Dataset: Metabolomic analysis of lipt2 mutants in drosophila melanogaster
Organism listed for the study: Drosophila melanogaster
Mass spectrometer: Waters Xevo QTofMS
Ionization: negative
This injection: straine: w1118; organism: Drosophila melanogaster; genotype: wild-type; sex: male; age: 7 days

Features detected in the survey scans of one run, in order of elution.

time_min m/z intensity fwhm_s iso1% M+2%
8.51 89.024 1.5e1 15 - -
8.53 181.070 3.1e1 27 - -
8.53 195.816 1.6e1 6 - -
8.54 224.970 4.1e0 4 - -
8.54 73.033 3.0e0 6 - -
8.55 115.009 6.1e0 6 - -
8.55 128.003 5.1e0 5 - -
8.55 201.799 4.1e0 6 - -
8.56 328.919 2.0e0 5 - -
8.57 108.903 2.3e1 27 - -
8.57 74.943 1.2e1 4 - -
8.57 159.064 5.1e0 7 - -
8.57 99.047 5.1e0 11 - -
8.60 202.986 1.8e1 13 - -
8.61 116.975 2.4e1 7 - -
8.61 142.021 1.9e1 28 - -
8.61 105.018 4.1e0 6 - -
8.61 161.937 3.0e0 4 - -
8.62 155.864 4.1e0 4 - -
8.63 112.985 2.6e1 52 - -
8.63 248.025 2.3e1 8 - -
8.64 291.017 2.0e0 6 - -
8.65 134.897 2.6e1 7 - -
8.65 94.927 4.1e0 6 - -
8.67 74.940 1.0e1 7 - -
8.67 97.066 2.0e0 8 - -
8.68 134.893 2.5e1 5 - -
8.68 161.078 1.3e1 5 - -
8.68 89.021 1.3e1 4 - -
8.68 117.979 2.0e0 6 - -
8.69 442.016 1.3e1 6 - -
8.69 126.059 6.1e0 3 - -
8.70 102.955 1.5e1 29 - -
8.70 125.050 1.4e1 6 - -
8.70 134.948 1.2e1 10 - -
8.70 118.968 1.2e1 4 - -
8.71 204.033 3.0e1 13 - -
8.71 118.930 2.0e1 31 - -
8.71 144.974 1.3e1 17 - -
8.71 195.814 9.1e0 4 - -
8.71 117.022 7.4e0 8 - -
8.72 116.933 1.0e1 10 - -
8.72 143.980 9.1e0 4 - -
8.72 111.008 9.1e0 6 - -
8.72 223.017 5.1e0 8 - -
8.74 129.018 2.5e1 5 - -
8.74 173.010 2.1e1 8 - -
8.74 85.033 1.1e1 6 - -
8.74 60.020 9.1e0 15 - -
8.74 101.935 9.1e0 11 - -
8.76 119.034 2.2e1 22 - -
8.76 200.097 2.0e1 24 - -
8.76 202.101 1.0e1 6 - -
8.76 112.040 5.1e0 5 - -
8.77 264.121 2.1e1 8 - -
8.77 131.940 7.1e0 6 - -
8.77 336.972 6.1e0 10 - -
8.77 192.961 4.1e0 7 - -
8.79 87.005 7.1e0 6 - -
8.79 283.026 4.1e0 6 - -
8.79 98.961 3.0e0 4 - -
8.81 169.052 3.7e1 11 - -
8.81 217.052 2.0e1 8 - -
8.81 87.013 9.1e0 4 - -
8.82 181.067 3.5e1 13 - -
8.82 219.038 1.2e1 6 - -
8.82 240.959 5.1e0 8 - -
8.83 143.032 1.5e1 8 - -
8.83 184.061 1.2e1 5 - -
8.83 360.949 9.1e0 6 - -
8.83 229.027 7.1e0 6 - -
8.84 128.958 3.1e1 30 - -
8.84 134.896 1.9e1 8 - -
8.84 202.987 1.4e1 6 - -
8.84 136.895 1.3e1 9 - -
8.84 92.932 1.0e1 5 - -
8.84 112.045 3.0e0 7 - -
8.85 99.048 3.3e0 6 - -
8.86 115.040 2.5e1 21 - -
8.86 94.928 7.4e0 4 - -
8.86 71.048 6.1e0 8 - -
8.88 71.052 6.1e0 6 - -
8.88 171.067 4.1e0 3 - -
8.89 197.810 9.1e0 11 - -
8.89 199.805 6.1e0 7 - -
8.89 137.037 3.0e0 6 - -
8.89 105.017 3.0e0 6 - -
8.90 184.833 3.0e0 6 - -
8.90 97.066 2.0e0 7 - -
8.91 157.993 3.3e1 18 - -
8.91 134.944 1.4e1 7 - -
8.91 160.937 1.0e1 10 - -
8.91 74.943 8.1e0 9 - -
8.91 112.900 5.1e0 4 - -
8.92 104.954 7.1e0 3 - -
8.92 99.043 6.1e0 4 - -
8.93 91.004 4.1e0 4 - -
8.95 96.961 1.1e1 20 - -
8.95 101.030 7.1e0 7 - -
8.95 240.964 3.5e0 6 - -
8.96 134.941 1.4e1 6 - -
8.97 92.925 6.5e0 11 - -
8.98 200.853 4.1e0 6 - -
8.99 92.933 8.1e0 6 - -
9.00 129.021 1.1e1 11 - -
9.02 238.988 8.1e0 8 - -
9.02 184.061 7.1e0 9 - -
9.03 112.044 3.2e0 4 - -
9.04 105.023 5.3e0 5 - -
9.05 119.034 2.3e1 16 - -
9.05 118.932 2.3e1 21 - -
9.05 116.971 2.1e1 10 - -
9.05 144.976 1.2e1 6 - -
9.06 116.929 1.2e1 8 - -
9.06 143.029 1.1e1 6 - -
9.06 234.975 6.1e0 6 - -
9.06 248.032 2.0e0 6 - -
9.07 157.991 1.9e1 8 - -
9.07 199.804 7.1e0 6 - -
9.07 133.012 7.1e0 5 - -
9.07 158.934 4.1e0 6 - -
9.09 112.986 2.7e1 32 - -
9.09 202.991 1.2e1 10 - -
9.11 108.903 2.8e1 44 - -
9.11 116.973 2.1e1 48 - -
9.11 102.959 1.3e1 6 - -
9.11 94.928 7.1e0 8 - -
9.11 114.060 2.0e0 8 - -
9.11 83.011 2.0e0 6 - -
9.12 110.900 2.1e1 45 - -
9.12 120.932 9.1e0 6 - -
9.13 151.040 1.3e1 6 - -
9.13 101.932 6.1e0 4 - -
9.14 143.981 9.1e0 6 - -
9.14 192.963 5.1e0 6 - -
9.14 153.871 5.1e0 8 - -
9.14 73.027 3.0e0 5 - -
9.14 194.100 2.0e0 6 - -
9.16 426.019 8.1e0 6 - -
9.16 184.065 8.1e0 8 - -
9.16 159.939 5.3e0 6 - -
9.16 162.940 4.7e0 6 - -
9.17 60.020 8.1e0 5 - -
9.17 185.064 3.0e0 6 - -
9.18 102.956 1.4e1 15 - -
9.18 160.937 8.1e0 6 - -
9.18 99.047 4.1e0 4 - -
9.18 85.027 3.0e0 4 - -
9.18 61.017 2.0e0 8 - -
9.20 128.961 3.6e1 13 - -
9.20 119.032 2.2e1 10 - -
9.20 174.115 4.1e0 5 - -
9.21 128.958 2.3e1 11 - -
9.21 200.098 1.7e1 10 - -
9.21 74.944 5.1e0 11 - -
9.23 181.070 3.7e1 32 - -
9.24 143.072 2.2e1 6 - -
9.24 60.015 8.1e0 9 - -
9.24 320.997 5.7e0 6 - -
9.24 80.921 2.0e0 8 - -
9.25 142.020 1.8e1 13 - -
9.25 92.933 1.0e1 12 - -
9.25 129.019 8.1e0 8 - -
9.25 354.939 3.0e0 7 - -
9.27 157.995 2.9e1 8 - -
9.27 89.025 2.4e1 34 - -
9.27 131.947 8.1e0 15 - -
9.27 87.010 8.1e0 10 - -
9.27 174.055 3.0e0 5 - -
9.30 659.372 5.1e0 2 - -
9.31 228.157 4.1e0 8 - -
9.31 160.223 2.0e0 6 - -
9.32 128.003 6.1e0 10 - -
9.33 116.972 2.0e1 7 - -
9.33 144.927 5.1e0 7 - -
9.34 128.957 2.9e1 5 - -
9.34 91.005 3.0e0 8 - -
9.35 133.020 4.1e0 4 - -
9.37 119.035 2.9e1 6 - -
9.39 144.975 1.2e1 4 - -
9.39 199.805 1.0e1 8 - -
9.40 136.893 1.9e1 7 - -
9.40 483.982 1.8e1 4 - -
9.40 191.093 1.3e1 4 - -
9.41 217.051 3.3e1 13 - -
9.41 537.907 2.8e1 5 - -
9.41 202.095 2.7e1 5 - -
9.41 891.009 1.7e1 6 - -
9.41 539.902 1.2e1 6 - -
9.41 133.012 1.1e1 4 - -
9.41 116.930 1.0e1 6 - -
9.41 912.980 9.0e0 5 - -
9.41 282.130 5.1e0 4 - -
9.41 185.031 2.0e0 6 - -
9.42 200.098 3.3e1 6 - -
9.42 464.983 2.4e1 5 - -
9.42 501.954 2.2e1 5 - -
9.42 118.047 2.0e0 4 - -
9.42 85.026 2.0e0 4 - -
9.44 74.942 1.0e1 11 - -
